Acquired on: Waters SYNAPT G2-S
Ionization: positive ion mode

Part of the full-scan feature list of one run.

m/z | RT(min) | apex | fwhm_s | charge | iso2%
597.1061 | 6.36 | 1.5e3 | 24 | 1 | -
643.2950 | 6.36 | 1.3e3 | 28 | - | -
578.3330 | 6.36 | 1.3e3 | 24 | - | -
171.1493 | 6.36 | 1.1e3 | 236 | - | -
666.3905 | 6.36 | 1.0e3 | 20 | - | -
599.2678 | 6.36 | 9.5e2 | 25 | - | -
135.0670 | 6.36 | 8.4e2 | 25 | - | -
581.1319 | 6.36 | 8.0e2 | 24 | - | -
595.2836 | 6.36 | 5.7e2 | 57 | - | -
222.1695 | 6.36 | 5.6e2 | 110 | - | -
497.2346 | 6.36 | 5.3e2 | 105 | - | -
534.3093 | 6.42 | 1.4e3 | 15 | - | -
511.2120 | 6.42 | 1.2e3 | 20 | - | -
283.1218 | 6.42 | 1.1e3 | 40 | - | -
635.0635 | 6.42 | 1.1e3 | 28 | - | -
490.2842 | 6.42 | 1.0e3 | 20 | - | -
611.2578 | 6.42 | 9.6e2 | 33 | - | -
290.1953 | 6.42 | 8.2e2 | 24 | - | -
343.2958 | 6.42 | 7.8e2 | 33 | - | -
578.3439 | 6.42 | 7.6e2 | 25 | - | -
619.0871 | 6.42 | 7.6e2 | 24 | - | -
687.3205 | 6.42 | 5.9e2 | 33 | - | -
710.4183 | 6.42 | 5.1e2 | 25 | - | -
177.0004 | 6.42 | 5.1e2 | 20 | - | -
129.1032 | 6.42 | 5.1e2 | 15 | - | -
585.2879 | 6.42 | 3.9e2 | 37 | - | -
608.3855 | 6.42 | 3.4e2 | 28 | - | -
138.0302 | 6.42 | 2.7e2 | 17 | - | -
313.0512 | 6.50 | 1.2e3 | 28 | - | -
446.2595 | 6.50 | 1.0e3 | 17 | - | -
762.2261 | 6.50 | 8.0e2 | 33 | - | -
252.1712 | 6.50 | 6.1e2 | 24 | - | -
346.9988 | 6.50 | 5.9e2 | 32 | - | -
764.5169 | 6.50 | 4.9e2 | 82 | - | -
265.1114 | 6.50 | 4.5e2 | 37 | - | -
371.2261 | 6.50 | 4.0e2 | 78 | - | -
341.1811 | 6.55 | 1.5e3 | 17 | - | -
385.2056 | 6.55 | 1.2e3 | 17 | - | -
112.0506 | 6.55 | 1.1e3 | 17 | - | -
429.2326 | 6.55 | 1.0e3 | 33 | - | -
